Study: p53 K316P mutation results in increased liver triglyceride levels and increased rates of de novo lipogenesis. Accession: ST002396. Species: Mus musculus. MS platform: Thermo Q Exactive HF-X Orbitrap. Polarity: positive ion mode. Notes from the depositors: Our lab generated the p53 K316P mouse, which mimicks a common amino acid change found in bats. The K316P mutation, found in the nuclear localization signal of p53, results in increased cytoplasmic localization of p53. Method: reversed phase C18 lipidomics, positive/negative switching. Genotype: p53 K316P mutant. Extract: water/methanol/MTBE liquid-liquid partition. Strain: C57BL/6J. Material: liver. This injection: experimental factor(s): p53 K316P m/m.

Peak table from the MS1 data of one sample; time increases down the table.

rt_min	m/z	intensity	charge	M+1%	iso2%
13.53	1373.9498	2.4e6	-	-	-
13.53	641.5141	2.4e6	-	-	-
13.53	507.4411	2.3e6	-	-	-
13.53	557.4572	1.8e6	-	-	-
13.53	544.4442	1.7e6	-	-	-
13.55	559.4726	9.4e6	1	46	-
13.55	1489.9485	5.5e6	1	90	-
13.55	885.7352	3.6e6	-	-	-
13.55	862.7483	3.3e6	-	-	-
13.55	369.4289	3.0e6	-	-	-
13.55	296.2949	2.5e6	-	-	-
13.57	1276.3547	3.0e7	1	126	-
13.57	1499.9918	2.0e7	1	101	-
13.57	585.4879	1.8e7	1	45	-
13.57	938.7791	7.8e6	1	83	-
13.57	914.7789	7.4e6	-	-	-
13.57	888.7646	6.3e6	1	50	-
13.57	813.6903	2.6e6	-	-	-
13.60	569.4567	1.7e7	1	37	-
13.60	865.7289	7.9e6	-	-	-
13.60	861.6938	6.9e6	1	44	-
13.60	839.7114	5.4e6	-	-	-
13.60	1016.8651	4.8e6	-	-	-
13.60	992.8570	4.5e6	-	-	-
13.60	887.7100	4.3e6	1	63	-
13.60	1184.8412	4.3e6	-	-	-
13.60	1030.8770	4.0e6	-	-	-
13.60	428.2842	2.2e6	-	-	-
13.62	941.7005	3.4e7	1	58	19
13.62	990.8500	1.4e7	-	-	-
13.62	587.5038	1.3e7	1	31	-
13.62	561.4879	1.1e7	1	37	-
13.62	368.4254	1.1e7	-	-	-
13.62	1022.8176	1.1e7	1	97	-
13.62	967.7142	8.9e6	-	-	-
13.62	1504.0230	6.4e6	-	-	-
13.62	876.8002	6.1e6	-	-	-
13.62	962.8168	5.8e6	-	-	-
13.62	889.7241	4.5e6	-	-	-
13.64	797.6636	2.1e7	1	63	-
13.64	467.4097	1.9e7	1	36	-
13.64	902.8174	1.2e7	-	-	-
13.64	1004.8645	1.2e7	1	63	-
13.64	839.6540	1.2e7	1	64	-
13.64	888.8036	1.2e7	1	88	-
13.64	918.8115	7.9e6	-	-	-
13.64	886.7851	5.3e6	-	-	-
13.64	958.7855	4.6e6	-	-	-
13.64	343.2959	2.8e6	-	-	-
13.67	865.6690	2.2e7	1	71	-
13.67	801.6975	2.1e7	1	65	-
13.67	928.8340	1.9e7	1	51	-
13.67	975.7422	1.6e7	1	93	-
13.67	675.5348	1.3e7	-	-	-
13.67	954.7627	1.2e7	-	-	-
13.67	311.2582	5.9e6	-	-	-
13.67	1676.3993	5.5e6	-	-	-
13.67	862.7869	4.8e6	-	-	-
13.69	914.8201	1.9e7	1	80	-
13.69	1697.4598	1.8e7	1	100	63
13.69	1671.4479	9.2e6	1	117	-
13.69	809.7027	7.5e6	1	71	-
13.69	671.5035	5.5e6	1	69	-
13.71	954.8477	2.2e7	-	-	-
13.71	1723.4779	1.4e7	1	124	88
13.71	1702.4182	1.2e7	1	102	-
13.71	836.7219	1.1e7	-	-	-
13.71	912.8028	8.1e6	-	-	-
13.71	1728.4303	7.4e6	1	161	-
13.73	218.6947	1.3e7	-	-	-
13.73	263.2371	8.5e6	-	-	-
13.73	525.4669	5.3e6	-	-	-
13.73	927.8188	4.2e6	-	-	-
13.76	861.7319	2.4e7	1	62	-
13.76	980.8664	2.1e7	1	78	-
13.76	967.8513	1.8e7	-	-	-
13.76	618.5183	8.7e6	-	-	-
13.76	1754.4463	8.6e6	-	-	-
13.76	901.7820	6.4e6	-	-	-
13.78	1351.3765	2.4e7	1	110	106
13.78	1749.4972	1.6e7	1	114	77
13.78	1350.3729	1.6e7	-	-	-
13.78	835.7177	1.6e7	-	-	-
13.78	837.7272	4.0e6	-	-	-
13.80	1799.5107	7.0e6	-	-	-
13.80	1773.4920	5.8e6	1	140	-
13.80	261.2217	5.7e6	-	-	-
13.82	990.8497	1.9e7	1	83	-
13.82	311.2371	6.9e6	-	-	-
13.85	941.7014	2.5e7	1	53	-
13.85	1471.0379	2.2e7	1	75	43
13.85	941.8366	1.8e7	-	-	-
13.85	1004.8639	1.5e7	1	55	-
13.85	967.7157	9.4e6	-	-	-
13.87	1427.9971	2.6e7	1	97	58
13.87	1480.0293	2.3e7	1	103	43
13.87	1475.9959	2.1e7	1	103	-
13.87	535.4725	1.5e7	-	-	-
13.87	673.5199	1.4e7	1	35	-
13.87	1445.0235	1.1e7	-	-	-
